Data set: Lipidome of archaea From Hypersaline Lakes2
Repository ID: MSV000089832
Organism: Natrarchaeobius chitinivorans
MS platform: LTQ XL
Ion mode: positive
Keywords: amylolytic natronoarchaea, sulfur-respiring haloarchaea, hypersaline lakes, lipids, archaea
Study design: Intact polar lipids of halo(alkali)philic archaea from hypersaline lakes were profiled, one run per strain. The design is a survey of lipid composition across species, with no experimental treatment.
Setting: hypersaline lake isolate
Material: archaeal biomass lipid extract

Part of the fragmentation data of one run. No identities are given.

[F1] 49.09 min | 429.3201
235.1803(100)
269.2793(5)
366.3441(5)
382.2916(12)
383.4202(7)
384.2979(22)
385.2406(8)
410.3261(4)
411.3762(14)
412.2212(14)

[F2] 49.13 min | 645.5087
177.2055(7)
221.1820(8)
251.7351(12)
265.2872(6)
273.9075(8)
313.2840(8)
319.9354(7)
341.9239(15)
357.3460(8)
363.8018(12)
385.9121(12)
406.4773(5)
407.7437(8)
429.6931(6)
441.4044(5)
516.2557(5)
524.8640(32)
525.5998(26)
592.9733(10)
593.6833(5)
608.3383(5)
615.2043(13)
627.1949(25)
628.2291(11)
629.2894(6)
635.3906(7)
636.8378(100)
637.6373(46)

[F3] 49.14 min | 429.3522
235.1241(100)
269.1926(4)
336.3772(7)
366.3282(6)
382.2788(15)
383.2246(5)
384.2242(23)
385.4350(4)
411.2235(12)
412.2282(17)

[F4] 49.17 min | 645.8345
221.2127(4)
251.7727(7)
319.9353(4)
341.9362(7)
357.2922(5)
363.7462(4)
385.8378(7)
406.4081(5)
407.6933(5)
429.7863(5)
525.0824(29)
526.0794(6)
593.2482(9)
608.9407(7)
614.9897(5)
626.4467(6)
627.2891(19)
628.2979(8)
629.3022(4)
634.9129(5)
635.9774(9)
637.1616(100)
638.1324(9)

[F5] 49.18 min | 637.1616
177.2109(29)
199.1980(27)
221.2395(44)
243.2950(37)
251.7728(16)
273.9787(28)
295.7310(44)
313.2960(43)
320.0447(25)
341.6657(65)
357.3306(28)
361.7345(16)
363.7491(24)
364.4181(13)
383.9481(12)
385.8728(11)
407.9073(12)
428.1724(15)
480.9991(17)
516.3303(30)
520.9471(13)
524.7403(100)
525.5767(60)
533.3768(12)
592.9976(35)
593.7225(21)
615.1236(79)
626.4160(12)

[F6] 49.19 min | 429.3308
235.1039(100)
269.2600(5)
366.3024(4)
382.3625(15)
384.1424(25)
385.2855(6)
411.2726(16)
412.1071(12)

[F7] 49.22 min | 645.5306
133.1624(5)
177.1708(6)
229.8441(6)
251.8460(10)
265.2570(5)
295.7267(6)
313.2972(8)
341.9617(10)
357.2834(8)
363.6910(7)
364.4211(6)
385.8557(13)
406.3287(11)
407.8591(7)
516.2607(6)
525.0867(44)
526.1202(7)
593.1955(17)
608.6982(7)
614.9464(7)
615.7965(5)
626.5524(11)
627.2956(25)
628.3042(11)
635.1983(7)
636.0043(12)
637.0114(100)
637.6912(54)

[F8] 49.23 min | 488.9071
235.1039(16)
277.1858(100)
455.3900(4)
473.4053(10)

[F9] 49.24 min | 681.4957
229.7539(4)
251.8715(4)
356.0277(6)
378.0398(7)
385.2420(6)
547.1163(18)
651.2636(7)
663.5457(100)
664.5132(39)
673.2006(29)

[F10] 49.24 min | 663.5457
551.3566(21)
552.4332(7)
607.4047(100)
608.5531(34)

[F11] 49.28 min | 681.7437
177.1037(5)
221.1174(4)
229.8387(4)
265.2372(5)
355.8481(6)
378.0750(7)
399.8025(4)
546.8587(18)
547.7141(12)
629.1917(7)
651.1729(8)
663.4619(100)
664.4940(57)
665.4788(5)
672.9258(41)
673.6526(25)

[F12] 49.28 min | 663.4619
551.4477(23)
552.5521(6)
607.4039(100)
608.4493(35)

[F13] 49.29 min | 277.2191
198.9987(20)
217.2509(100)
231.1661(17)
259.2672(8)

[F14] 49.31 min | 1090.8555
670.6562(5)
769.4191(4)
870.4860(21)
871.7050(13)
981.0068(40)
1037.4545(100)
1054.5127(9)
1055.6279(5)
1072.8031(20)
1088.5497(9)

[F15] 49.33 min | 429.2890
235.0689(100)
382.2828(17)
384.2789(18)
385.4602(5)
409.1812(4)
411.4814(17)
412.2878(12)
419.7157(8)

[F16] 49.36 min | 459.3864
131.1484(5)
134.1560(7)
175.1278(11)
177.1860(100)
178.1413(7)
221.1172(44)
222.1038(4)
223.1666(8)
239.2310(8)
265.2270(50)
283.2034(14)
309.2578(36)
310.2627(5)
327.2756(19)
353.2628(34)
354.2698(7)
371.2773(61)
372.2411(7)
397.4385(10)
415.3785(59)
416.4009(10)
423.2069(9)
441.2906(26)
442.3767(4)

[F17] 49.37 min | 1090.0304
670.4063(15)
683.6448(8)
704.5690(8)
705.8513(24)
706.9278(7)
769.7919(10)
821.0612(7)
832.6590(6)
870.6776(16)
871.7549(10)
894.7906(8)
981.1286(5)
984.0065(13)
995.6614(6)
998.1667(7)
1031.8037(12)
1037.0693(100)
1037.9404(12)
1042.0088(12)
1046.1396(5)
1046.8073(17)
1053.7632(14)
1054.8237(10)
1058.0649(12)
1070.3032(17)
1072.5527(22)
1087.4457(29)
1088.4829(30)

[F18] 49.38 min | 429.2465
235.0849(100)
269.2428(4)
336.3609(8)
366.3081(5)
382.3576(12)
384.3140(16)
385.3090(5)
409.2360(4)
411.2743(15)
412.2136(14)
419.8414(6)

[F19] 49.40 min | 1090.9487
670.5409(4)
769.5828(6)
870.4919(15)
871.6342(5)
980.9621(30)
983.6055(6)
1037.6045(100)
1038.3234(7)
1054.5900(10)
1055.8267(5)
1073.1184(18)

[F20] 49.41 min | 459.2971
133.0754(100)
134.1754(6)
175.2209(7)
177.1459(87)
219.1562(4)
221.1897(40)
222.1766(5)
223.2489(5)
239.0764(7)
265.1112(34)
266.1844(4)
283.2377(9)
309.2429(29)
310.2874(4)
327.2888(9)
353.3158(30)
354.4052(5)
371.2684(51)
372.3846(9)
397.3601(9)
415.3773(43)
416.3485(11)
441.2091(17)
442.3767(5)

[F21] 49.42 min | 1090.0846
406.3881(45)
440.1765(16)
610.2585(29)
675.8055(19)
701.0041(18)
705.5098(26)
725.5405(15)
769.5634(28)
836.8548(22)
870.7089(21)
882.9539(22)
964.9294(28)
981.1365(56)
984.5923(29)
1023.8997(30)
1031.9148(26)
1037.1216(100)
1044.8059(23)
1054.5522(43)
1055.6643(17)
1060.2811(17)
1063.0710(39)
1067.2058(26)
1071.4481(26)
1072.6332(26)
1074.0298(20)
1087.6237(48)
1088.2373(21)

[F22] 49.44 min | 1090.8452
557.3099(4)
670.5916(12)
705.6773(5)
769.6660(7)
870.5950(44)
871.5313(9)
878.5720(6)
980.5869(24)
981.2355(28)
983.6211(11)
1009.6264(7)
1029.1543(7)
1037.1682(88)
1037.8611(100)
1038.9607(5)
1054.7927(30)
1055.7887(8)
1066.6577(6)
1072.6844(17)
1073.3240(15)
1088.8594(9)

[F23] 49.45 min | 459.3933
131.1174(4)
133.0830(100)
134.1152(4)
175.1710(9)
177.0739(77)
178.1727(6)
221.1406(34)
222.1757(4)
223.1474(6)
239.2974(9)
265.1873(34)
266.3030(4)
283.2585(7)
309.2003(23)
310.1693(4)
327.2423(11)
353.4082(27)
371.2813(47)
372.4294(9)
397.3268(9)
415.2502(42)
416.3191(7)
441.2460(20)

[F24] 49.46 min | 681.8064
221.1708(10)
251.7405(11)
265.1216(7)
273.9067(12)
295.7041(5)
317.7089(5)
333.9721(6)
341.3680(5)
355.7209(7)
378.0345(14)
385.2885(8)
399.7071(9)
421.9445(8)
538.6373(5)
547.1150(44)
548.0482(9)
620.0272(5)
629.2906(12)
650.9328(10)
651.7864(6)
663.5174(95)
664.5927(55)
672.1708(9)
673.1851(100)

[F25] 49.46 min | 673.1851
221.0561(21)
251.7607(23)
265.3250(13)
273.8082(16)
316.7431(8)
326.2874(7)
341.1064(10)
353.3807(7)
377.9600(26)
385.3574(11)
399.8642(22)
400.4856(6)
502.9343(6)
538.5150(23)
546.9518(100)
547.9546(8)
548.7187(8)
552.7296(10)
554.0930(12)
575.9308(10)
597.8009(9)
605.4174(6)
607.0797(7)
628.2974(12)
629.2549(29)
649.6671(15)
650.9401(31)
652.5423(7)

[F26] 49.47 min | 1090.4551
670.2852(4)
705.7519(7)
870.7560(28)
980.9731(40)
1037.5281(100)
1038.3191(12)
1045.8873(5)
1054.9360(9)
1055.5681(5)
1067.8270(4)
1072.8022(11)
1073.4077(13)
1088.0139(18)

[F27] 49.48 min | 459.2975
133.0829(100)
134.1378(5)
175.1802(9)
177.1436(86)
178.2025(6)
219.1872(5)
221.1716(40)
239.1672(5)
265.1712(35)
283.2824(9)
309.3269(24)
327.2714(14)
353.3192(29)
371.2757(55)
372.3624(7)
397.3432(6)
415.3874(44)
416.4029(8)
441.2446(22)

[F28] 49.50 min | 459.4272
133.1368(100)
175.1854(8)
177.1592(80)
221.0722(35)
223.2597(4)
235.1688(7)
239.2814(8)
265.1470(40)
283.2158(9)
309.2272(27)
327.3106(15)
353.3268(31)
354.3452(5)
371.2310(49)
372.2991(9)
384.2975(7)
397.2965(10)
415.3230(45)
416.2703(8)
439.7680(9)
440.7832(16)
441.4523(18)
442.3291(5)
449.0373(18)
450.2601(12)
450.9852(4)
457.2769(5)

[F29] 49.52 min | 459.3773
133.1025(100)
134.1699(6)
177.1319(79)
178.1755(6)
221.2571(39)
223.1851(5)
239.2699(5)
265.1514(32)
283.1676(9)
309.2181(22)
310.1810(5)
327.3795(10)
353.2878(28)
354.3798(6)
371.3040(49)
372.3640(9)
397.2240(7)
415.3017(44)
416.3258(7)
441.2757(20)

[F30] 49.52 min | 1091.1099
670.6346(9)
769.5897(4)
870.5054(19)
871.6530(6)
980.9727(21)
983.5920(8)
1037.5385(100)
1054.6658(9)
1055.7234(6)
1073.0687(9)

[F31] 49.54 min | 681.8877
177.1652(7)
221.2655(7)
229.7787(10)
251.8512(10)
265.1287(8)
295.8070(9)
317.7909(6)
355.9095(13)
377.9425(14)
385.2481(10)
399.7554(7)
421.9693(10)
547.1043(44)
548.0782(7)
628.8117(9)
629.6199(6)
650.9654(11)
651.7237(5)
652.4103(5)
663.5499(83)
664.5851(48)
665.5812(5)
672.2682(27)
673.2347(100)
674.2029(9)

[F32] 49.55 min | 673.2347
177.0884(11)
207.7688(9)
229.7434(10)
251.7174(11)
265.2504(7)
282.3217(9)
295.8060(16)
309.2535(6)
333.8701(12)
338.8347(5)
341.3605(9)
353.3021(5)
355.9975(25)
377.7112(11)
385.3468(20)
397.1874(6)
399.6780(14)
421.9257(7)
464.5213(11)
472.1699(5)
538.7889(6)
547.0829(100)
548.0242(7)
552.6050(5)
606.9885(10)
629.6201(12)
651.0806(18)
652.1956(9)

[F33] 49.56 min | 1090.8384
302.2933(4)
670.5693(5)
769.7237(5)
870.7104(16)
871.6738(8)
981.0447(25)
983.8200(8)
1037.5579(100)
1054.8169(12)
1055.6963(4)
1072.8823(18)
1088.9138(6)

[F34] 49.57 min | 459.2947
131.1569(5)
133.1513(100)
175.1835(8)
177.1387(80)
221.1234(34)
223.2484(6)
239.2147(7)
265.1994(38)
283.3246(7)
309.3083(25)
327.2311(12)
353.2124(29)
371.2392(53)
372.2541(6)
397.2663(6)
415.3334(47)
416.4531(7)
441.3466(22)

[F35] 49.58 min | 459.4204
175.1674(11)
177.1182(100)
178.1363(6)
219.1627(6)
221.1681(49)
223.1694(9)
235.1776(6)
239.2667(9)
265.1549(50)
266.2714(4)
283.1776(11)
309.1937(29)
327.2217(16)
353.2031(34)
354.2898(6)
371.3443(64)
372.3041(9)
384.3211(6)
397.3345(10)
415.3336(59)
416.3485(9)
439.9818(14)
441.3095(34)
442.3539(10)
448.8046(10)
449.5448(6)
450.4929(12)
457.2784(6)

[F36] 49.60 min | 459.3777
131.1454(4)
133.0930(100)
175.1026(7)
177.0951(71)
219.2393(4)
221.2549(40)
223.2037(6)
239.2649(7)
265.1690(35)
266.2627(5)
283.2951(9)
309.2534(25)
327.3640(15)
353.2452(28)
371.3950(53)
372.3960(10)
397.3064(5)
415.2621(44)
416.3513(8)
441.2564(21)

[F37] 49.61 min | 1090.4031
406.6735(9)
670.5960(11)
705.6226(6)
755.8579(6)
769.7100(9)
770.5941(5)
870.5797(27)
877.6714(5)
878.6786(6)
892.3517(6)
980.7458(43)
981.3821(6)
983.6616(8)
1037.1750(100)
1037.8459(47)
1045.4302(7)
1048.8984(7)
1054.5486(25)
1056.0515(4)
1060.1768(4)
1071.4641(6)
1072.7834(28)
1087.7170(14)

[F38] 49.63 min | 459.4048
131.1251(5)
133.1094(100)
134.1771(5)
175.2195(7)
177.1321(83)
178.1643(6)
221.0978(38)
235.0965(5)
239.2490(8)
265.1606(36)
266.1929(4)
283.2649(9)
309.2443(31)
327.3355(12)
353.2860(30)
371.3257(47)
372.3322(7)
384.3535(5)
397.2380(11)
415.3127(44)
416.3140(10)
439.7121(6)
440.7457(9)
441.3775(21)
442.3831(5)
448.9750(12)
450.3176(8)
451.0166(4)

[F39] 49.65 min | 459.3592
133.1141(100)
175.1946(8)
177.1193(77)
178.1289(4)
221.1282(35)
222.2619(5)
223.1969(4)
239.2720(6)
265.1942(37)
283.2310(8)
309.2137(26)
327.2631(16)
353.2464(32)
354.3076(4)
371.3371(52)
372.2936(6)
415.3671(43)
416.4697(7)
423.2423(4)
441.3585(18)

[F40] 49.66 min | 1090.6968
769.5499(6)
870.6539(25)
871.7800(8)
980.9346(28)
983.7681(7)
1037.5382(100)
1054.6714(9)
1055.7767(5)
1072.8596(14)
1088.1865(6)

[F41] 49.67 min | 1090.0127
406.4551(16)
407.4232(8)
652.5219(8)
681.5745(7)
870.5532(47)
980.8486(12)
1010.0588(10)
1037.2551(100)
1037.9320(14)
1046.0935(23)
1047.6569(8)
1051.5974(10)
1052.6976(12)
1053.6089(18)
1054.5769(11)
1059.5823(15)
1061.3226(14)
1063.9615(23)
1064.9949(11)
1066.7397(10)
1067.8225(16)
1069.6609(11)
1071.1470(29)
1071.8110(18)
1072.7136(11)
1079.9407(12)
1087.3191(15)
1087.9865(17)

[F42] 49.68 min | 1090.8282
670.6477(6)
769.7664(4)
870.6631(22)
871.7498(6)
980.9999(19)
1037.5486(100)
1054.7228(10)
1055.6868(5)
1073.0898(8)

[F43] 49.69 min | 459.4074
133.0824(100)
175.1546(6)
177.1277(75)
178.1673(7)
219.2262(5)
221.0966(37)
239.2722(7)
265.2381(41)
283.1638(10)
309.1934(31)
310.3362(4)
327.3391(14)
353.2417(27)
354.2635(4)
371.3789(56)
372.4359(10)
397.3099(7)
415.3065(46)
416.3714(8)
441.2806(23)

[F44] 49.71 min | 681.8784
177.0581(11)
221.1936(12)
229.7783(9)
265.2444(6)
273.7349(9)
295.8076(9)
309.3358(6)
333.9132(5)
341.2130(9)
355.6976(8)
378.0368(11)
383.4576(5)
385.3279(8)
400.0053(8)
421.8169(6)
538.4391(8)
547.1384(56)
548.0009(6)
607.6469(5)
629.1419(17)
651.2750(13)
652.5853(6)
662.8555(6)
663.4822(87)
664.5128(57)
672.0085(54)
672.8582(100)
673.7039(37)

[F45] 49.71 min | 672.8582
177.2267(23)
221.2672(34)
229.7622(20)
243.2053(16)
265.2327(10)
273.8640(22)
282.2104(13)
283.2011(9)
295.7493(18)
326.2625(8)
333.8259(20)
339.3453(8)
341.3865(13)
354.7352(9)
355.8954(19)
377.8152(23)
385.2953(20)
398.8419(14)
399.9895(24)
538.3813(11)
546.9218(100)
547.6762(44)
628.3185(23)
629.1616(13)
641.8535(9)
650.3643(23)
651.3768(13)
652.5335(9)

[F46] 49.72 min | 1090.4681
670.6830(4)
870.4102(19)
871.0117(5)
980.5772(13)
981.1870(19)
983.6514(6)
1037.5981(100)
1054.6780(6)
1060.4417(4)
1073.1307(5)
1078.4098(6)
1088.7883(6)

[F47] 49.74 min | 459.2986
133.1093(100)
175.2213(10)
177.1121(87)
178.1324(6)
219.2281(5)
221.2035(35)
222.2035(5)
239.2876(7)
265.1784(43)
266.3100(4)
283.2830(8)
309.1587(32)
310.3112(4)
327.3384(14)
353.2743(35)
354.3184(5)
371.3789(53)
372.3976(7)
397.3251(10)
415.4007(60)
416.3873(9)
423.2554(6)
441.2362(22)
442.4122(4)

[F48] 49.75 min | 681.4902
177.1696(7)
221.2185(10)
229.7953(6)
251.7135(10)
265.2796(8)
273.8676(11)
295.7256(10)
309.3003(6)
317.6677(6)
341.3267(5)
355.8445(9)
377.7804(10)
385.4588(6)
399.0094(4)
399.9646(7)
422.0059(5)
538.1474(6)
546.8812(33)
547.5643(29)
629.1732(12)
650.3421(5)
651.3284(10)
652.3928(5)
663.4980(100)
664.5261(44)
672.2485(75)
673.0630(37)
673.7486(14)

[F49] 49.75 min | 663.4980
551.3800(21)
607.4565(100)
608.6049(32)

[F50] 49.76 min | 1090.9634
670.6076(4)
870.5078(18)
871.5972(8)
980.9209(26)
983.6003(11)
1037.5220(100)
1038.3979(5)
1054.6560(10)
1055.6462(5)
1073.0945(11)

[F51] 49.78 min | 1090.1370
401.3359(5)
406.4932(9)
444.0097(6)
661.4379(5)
670.5417(5)
705.8209(18)
815.5740(4)
870.5762(32)
928.9109(7)
971.3906(6)
980.7123(17)
1037.3534(100)
1044.7501(5)
1054.5911(6)
1063.3425(4)
1067.7477(5)
1069.2957(5)
1071.7196(14)
1073.0205(14)
1079.3539(5)
1082.7993(8)
1087.5470(4)
